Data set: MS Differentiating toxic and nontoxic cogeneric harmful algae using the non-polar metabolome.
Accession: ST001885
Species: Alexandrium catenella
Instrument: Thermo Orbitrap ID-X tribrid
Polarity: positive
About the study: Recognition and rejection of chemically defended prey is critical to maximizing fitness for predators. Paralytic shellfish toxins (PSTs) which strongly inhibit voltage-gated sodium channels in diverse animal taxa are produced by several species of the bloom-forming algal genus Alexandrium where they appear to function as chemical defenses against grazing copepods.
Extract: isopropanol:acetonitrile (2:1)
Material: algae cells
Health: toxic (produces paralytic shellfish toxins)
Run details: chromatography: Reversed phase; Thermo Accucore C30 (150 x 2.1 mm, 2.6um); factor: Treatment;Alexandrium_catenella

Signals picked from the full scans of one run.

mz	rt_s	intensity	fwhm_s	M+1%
1667.412	462	1.8e6	6	132
1697.053	462	1.6e6	2	102
1132.854	462	1.4e6	6	84
1458.078	462	1.3e6	4	87
1505.405	462	1.1e6	4	-
1366.423	462	8.9e5	4	104
883.750	462	4.2e5	3	-
1616.385	463	8.3e5	2	72
940.797	463	6.2e5	3	-
830.723	463	5.2e5	3	-
923.710	463	4.1e6	6	-
1794.463	463	3.2e6	6	-
880.739	463	2.6e6	4	50
1743.443	463	2.1e6	8	-
972.801	463	2.0e6	3	-
1745.451	463	1.8e6	3	-
953.800	463	6.9e5	6	-
950.729	464	1.7e6	3	28
974.817	464	9.7e5	5	-
1875.450	464	7.3e5	4	-
998.798	464	4.2e6	4	16
1845.489	464	3.2e6	6	94
811.758	464	3.1e6	5	44
824.771	464	2.6e6	5	55
1717.428	464	2.5e6	7	126
824.734	464	1.1e6	4	55
975.820	464	9.8e5	5	-
1011.820	464	8.0e5	8	-
1692.416	465	3.1e6	3	-
924.713	465	2.4e6	5	31
1021.797	465	2.2e6	4	-
952.797	465	1.2e6	7	-
623.504	465	1.1e6	5	59
1818.463	465	8.7e5	3	-
745.632	465	7.3e5	5	69
1146.849	465	6.8e5	4	-
926.781	465	5.6e5	12	-
495.441	465	5.4e5	6	-
1022.817	465	3.6e6	5	77
1971.538	465	2.4e6	4	121
850.786	465	2.2e6	5	63
1925.465	465	9.5e5	4	-
1951.480	465	8.8e5	4	-
1017.858	465	8.5e5	5	-
989.700	465	7.5e5	4	-
771.648	465	5.7e5	3	-
769.702	465	4.8e5	5	-
1924.462	465	4.7e5	3	-
1894.494	466	1.1e6	4	-
1010.817	466	9.4e5	5	-
1009.796	466	9.1e5	4	67
795.727	466	4.4e5	3	-
999.741	466	3.2e6	6	89
1012.833	466	3.1e6	3	-
1050.848	466	1.6e6	5	62
1591.381	466	1.2e6	5	83
1795.470	467	2.8e6	3	47
986.817	467	2.2e6	4	87
1769.454	467	2.1e6	12	117
1000.833	467	1.3e6	3	74
1472.093	467	1.2e6	5	107
1848.501	467	1.0e6	5	-
672.596	467	5.9e5	5	-
1541.367	467	4.5e5	3	-
1744.447	468	2.5e6	3	84
1134.870	468	1.3e6	4	88
1440.443	468	1.2e6	3	85
925.805	468	1.1e6	4	-
805.710	468	9.5e5	5	66
921.694	468	5.2e5	3	-
1693.428	468	3.4e6	4	127
1719.440	468	2.8e6	7	151
1824.430	468	8.9e5	3	95
910.786	468	8.0e5	4	-
1749.403	468	5.5e5	3	-
1643.413	469	3.6e6	3	88
1617.397	469	2.3e6	4	132
1698.384	469	1.2e6	2	89
848.770	469	1.0e6	6	60
1724.398	469	9.6e5	3	99
1567.381	469	9.1e5	4	109
899.789	469	7.0e5	3	-
493.408	469	5.7e5	6	-
372.319	469	4.3e5	5	-
847.679	469	4.3e6	4	63
1602.439	469	9.2e5	3	71
1599.439	469	6.1e5	3	140
1645.507	469	5.9e5	4	-
804.708	470	3.9e6	4	50
478.389	470	3.7e6	7	-
1090.880	470	2.5e6	4	102
1105.899	470	1.8e6	3	40
1046.817	470	1.4e6	4	52
1648.368	470	8.5e5	3	99
874.782	470	7.7e5	7	-
1622.352	470	7.5e5	3	90
458.420	470	5.4e5	4	-
797.663	470	4.0e6	5	56
820.739	470	2.2e6	4	-
1025.757	470	1.5e6	3	72
1104.895	470	1.5e6	4	-
492.405	470	1.3e6	5	-
1048.833	470	8.4e5	2	99
1558.137	470	4.9e5	3	-
946.786	471	4.4e6	3	66
1160.885	471	1.5e6	4	67
866.781	471	9.6e5	4	78
1447.038	471	8.2e5	3	121
1460.092	471	5.8e5	3	66
925.726	471	5.2e5	2	-
932.770	471	4.3e6	3	67
906.754	471	4.2e6	4	77
975.741	471	1.5e6	2	54
1148.864	471	1.0e6	3	-
1017.868	471	4.6e5	2	-
1040.864	472	3.1e6	3	81
892.797	472	2.0e6	4	59
1054.880	472	2.0e6	3	83
1066.880	472	1.6e6	3	99
1072.833	472	1.2e6	3	63
1081.899	472	1.1e6	2	-
955.796	472	4.4e5	6	-
1898.525	472	4.4e5	2	-
849.694	473	4.4e6	3	63
872.771	473	3.5e6	3	73
900.801	473	1.2e6	3	-
937.805	473	7.6e5	2	-
1874.524	473	6.4e5	4	-
1619.413	473	2.0e6	3	92
823.679	473	1.8e6	7	72
1848.509	473	1.7e6	6	59
1645.428	474	4.3e6	4	105
950.817	474	3.5e6	7	69
1777.434	474	2.3e6	8	68
545.457	474	7.2e5	3	-
549.488	474	3.3e6	4	39
1726.411	474	1.7e6	7	79
915.684	474	1.1e6	5	-
1700.400	474	1.0e6	7	150
878.731	474	8.1e5	6	-
173.449	475	2.7e6	7	-
941.827	475	1.9e6	4	-
1752.422	475	1.7e6	7	-
887.194	475	1.1e6	4	-
910.769	475	7.5e5	5	-
1513.463	475	6.7e5	5	-
173.448	475	2.8e6	4	-
523.472	475	2.5e6	4	37
924.792	475	2.5e6	4	84
595.472	475	1.8e6	4	-
935.781	475	1.5e6	6	-
902.413	475	8.1e5	5	-
857.743	475	5.7e5	12	-
1514.461	476	1.5e6	3	-
936.801	476	1.1e6	6	-
851.713	476	9.0e5	4	-
1850.873	476	8.1e5	7	-
909.766	476	8.0e5	7	-
1693.428	476	2.9e6	4	108
936.784	476	1.4e6	5	-
1750.415	477	3.2e6	4	111
924.802	477	2.1e6	4	-
1724.399	477	1.7e6	3	74
1753.426	477	1.6e6	3	-
856.740	477	1.5e6	7	-
780.708	477	1.5e6	6	77
910.786	477	1.3e6	3	46
764.750	477	1.1e6	3	-
1797.491	477	4.6e6	4	109
901.716	477	2.4e6	7	-
536.438	477	1.1e6	13	-
1823.505	478	2.1e6	5	116
954.791	478	2.1e6	3	48
766.650	478	1.9e6	3	56
1776.430	478	1.6e6	8	-
877.870	478	1.0e6	4	80
1174.880	479	2.7e6	4	72
790.765	479	1.5e6	4	53
1849.518	479	1.2e6	3	88
976.832	479	9.4e5	3	91
930.791	479	5.6e5	3	-
478.389	479	3.6e6	7	37
1030.880	479	3.0e6	4	81
951.741	479	2.2e6	3	64
1803.450	479	1.1e6	3	58
1098.848	479	1.1e6	4	91
932.770	479	9.6e5	4	70
686.612	479	4.4e5	3	-
1040.864	480	2.4e6	3	94
1054.880	480	1.7e6	4	75
492.405	480	1.5e6	8	40
1186.901	480	1.5e6	4	93
974.817	480	9.7e5	4	94
1162.901	480	5.2e5	5	101
995.789	480	4.9e5	3	-
959.789	480	4.6e5	4	-
975.741	480	1.6e6	4	73
458.421	480	4.5e5	7	-
998.818	481	1.1e6	3	-
279.159	481	7.0e5	7	-
859.758	481	4.3e5	5	-
1779.446	481	8.0e5	6	78
924.802	482	3.7e6	4	83
1749.489	482	3.4e6	3	138
849.695	482	2.5e6	4	56
1775.501	482	2.1e6	4	91
1801.510	482	1.2e6	7	50
1728.429	482	1.1e6	3	96
1726.485	482	9.1e5	2	40
1754.444	482	9.0e5	4	117
1644.090	482	4.5e5	3	-
934.786	482	4.0e6	4	78
882.755	482	3.5e6	3	56
832.739	482	2.6e6	5	63
806.723	482	1.7e6	7	72
900.783	482	1.1e6	4	-
911.781	482	6.7e5	2	-
1106.911	482	5.1e5	4	-
1500.125	482	5.0e5	4	-
1827.526	482	4.2e5	6	-
1587.482	483	9.8e5	3	79
1270.974	483	8.6e5	3	117
1586.481	483	5.3e5	4	-
1190.923	483	4.3e5	5	-
1284.989	484	1.1e6	3	62
1626.384	484	8.7e5	3	67
1652.400	484	8.6e5	7	156
1702.414	484	5.9e5	4	137
1206.854	484	5.9e5	3	-
1621.428	484	3.5e6	4	116
1697.459	484	2.6e6	6	122
852.765	484	1.8e6	4	59
956.807	484	1.6e6	4	66
1671.444	484	1.1e6	6	-
1596.417	484	9.0e5	4	-
1978.587	484	6.4e5	4	157
1590.479	484	5.5e5	3	-
1672.447	485	2.0e6	3	-
1188.916	485	8.4e5	9	-
801.131	485	5.0e5	3	-
1550.353	485	2.7e6	4	107
495.441	486	4.4e6	4	40
1720.466	486	2.9e6	4	-
836.770	486	1.8e6	5	52
835.750	486	1.7e6	4	65
1189.920	486	1.2e6	7	-
1066.880	486	6.3e5	4	-
1087.873	486	5.6e5	10	-
850.786	486	4.5e6	5	61
867.667	486	1.4e6	2	30
815.653	486	7.7e5	5	74
1519.382	487	2.8e6	3	87
773.663	487	1.9e6	4	52
1185.000	487	8.9e5	6	97
808.739	487	7.6e5	4	-
523.472	487	1.3e6	6	44
1475.069	487	1.3e6	5	58
1602.384	487	1.3e6	4	75
1678.414	487	1.0e6	7	116
876.800	487	6.5e5	12	-
361.222	487	5.3e5	7	-
1451.302	488	3.0e6	4	116
279.159	488	5.9e5	9	-
901.725	489	3.9e6	6	-
1482.272	489	2.2e6	3	121
1775.505	489	1.8e6	4	103
944.770	489	1.4e6	5	81
1628.399	489	1.3e6	4	117
1827.530	489	6.3e5	3	-
1825.523	489	6.2e5	3	-
601.519	489	4.5e5	4	-
1650.463	489	4.4e6	4	52
1699.475	489	3.9e6	5	108
1727.497	489	3.2e6	3	-
727.638	489	3.2e6	4	54
1024.833	489	2.2e6	5	86
742.674	489	1.0e6	4	51
902.817	489	9.3e5	6	-
1704.430	489	9.3e5	4	-
1801.520	489	8.5e5	4	-
1730.446	489	5.8e5	6	-
1158.942	489	5.4e5	5	-
1579.364	490	4.2e6	3	128
875.789	490	2.2e6	5	-
955.852	490	2.2e6	5	35
925.805	490	1.9e6	3	29
982.871	490	1.8e6	4	-
906.839	490	1.8e6	6	-
1508.288	490	1.8e6	5	88
741.654	490	1.4e6	4	54
1584.319	490	1.1e6	4	89
726.643	490	1.1e6	4	-
773.716	490	1.1e6	4	-
1090.905	490	9.5e5	5	88
969.858	490	9.2e5	6	-
1144.926	490	9.0e5	4	81
1732.430	490	8.7e5	3	-
1655.418	490	7.6e5	5	-
854.759	490	6.3e5	4	-
1783.881	490	5.9e5	5	-
1388.176	490	2.8e6	3	91
1553.348	490	2.7e6	4	104
1132.927	490	1.8e6	4	94
858.755	490	1.7e6	4	45
1534.304	490	1.5e6	4	103
1750.494	490	1.4e6	4	-
1852.541	490	1.1e6	4	-
1877.553	490	8.0e5	4	168
1927.568	490	7.8e5	3	113
1068.896	490	6.2e5	3	-
1086.869	490	5.8e5	12	-
1559.306	490	5.5e5	4	-
1112.885	490	4.8e5	5	110
458.420	490	4.2e5	5	-
940.833	491	4.4e6	6	73
729.662	491	3.4e6	5	34
756.690	491	3.4e6	5	48
1118.911	491	2.7e6	4	78
1053.788	491	1.3e6	4	70
850.767	491	1.1e6	3	-
1705.434	491	9.9e5	6	-
547.472	491	8.5e5	4	51
903.820	491	7.8e5	5	-
888.801	491	5.5e5	4	-
862.786	491	5.2e5	4	-
1082.911	491	4.9e5	3	-
1904.570	491	4.3e5	4	-
851.710	491	4.1e6	6	60
832.739	491	2.5e6	4	62
1661.500	491	8.3e5	3	124
1079.804	491	7.6e5	3	-
876.802	491	7.3e5	5	79
786.717	491	7.1e5	4	65
1159.945	491	5.5e5	4	-
825.694	492	3.4e6	5	60
1202.911	492	2.1e6	3	78
875.710	492	1.2e6	6	78
1023.821	492	5.4e5	3	-
478.389	492	3.0e6	4	-
1114.901	492	2.7e6	4	91
1214.932	492	8.8e5	7	64
894.812	492	5.6e5	3	-
493.408	492	4.3e5	3	-
972.801	493	1.3e6	6	-
1823.496	493	6.1e5	3	123
954.791	493	3.4e6	3	57
1794.485	493	2.3e6	4	144
834.755	493	2.2e6	3	50
1782.477	493	1.3e6	2	84
901.792	493	9.5e5	7	-
1605.380	493	8.4e5	7	105
928.832	493	6.8e5	4	90
1756.462	493	6.4e5	3	-
927.820	493	5.2e5	3	-
877.726	494	2.8e6	3	68
976.833	494	2.7e6	6	62
1126.880	494	5.3e5	3	-
978.848	495	3.5e6	3	-
1806.544	495	2.1e6	6	-
1859.512	495	1.1e6	9	-
1005.868	495	9.2e5	2	-
1809.495	495	6.8e5	3	-
1728.506	495	3.8e6	5	54
1702.494	495	3.1e6	4	54
900.797	495	2.3e6	4	80
1088.885	495	1.0e6	4	-
1880.573	496	4.1e6	4	-
173.449	496	1.6e6	3	-
1882.581	496	1.3e6	10	-
943.715	496	1.1e6	8	-
649.519	496	1.1e6	6	-
965.836	496	7.7e5	4	-
936.802	496	7.6e5	6	-
577.519	496	3.9e6	4	28
975.812	496	1.7e6	5	-
930.808	496	7.9e5	6	-
914.867	497	1.0e6	5	-
1850.870	497	7.5e5	7	-
915.857	497	6.5e5	4	-
173.448	497	3.0e6	6	-
551.503	497	1.9e6	4	-
963.812	497	1.9e6	7	85
623.504	497	9.2e5	7	-
573.488	497	6.7e5	5	-
964.833	498	1.4e6	8	-
983.877	498	1.1e6	9	-
1850.889	498	7.1e5	3	-
1832.494	498	1.8e6	8	149
808.739	498	1.5e6	6	83
1051.852	498	1.1e6	4	-
1736.519	498	1.1e6	3	-
938.818	498	1.0e6	4	64
1004.863	498	9.3e5	9	61
1154.902	498	7.6e5	4	-
979.852	499	2.5e6	8	-
1806.478	499	2.3e6	5	106
1750.495	499	7.3e5	5	-
952.833	500	1.6e6	3	-
1879.569	500	3.6e6	4	-
1881.576	500	2.8e6	9	-
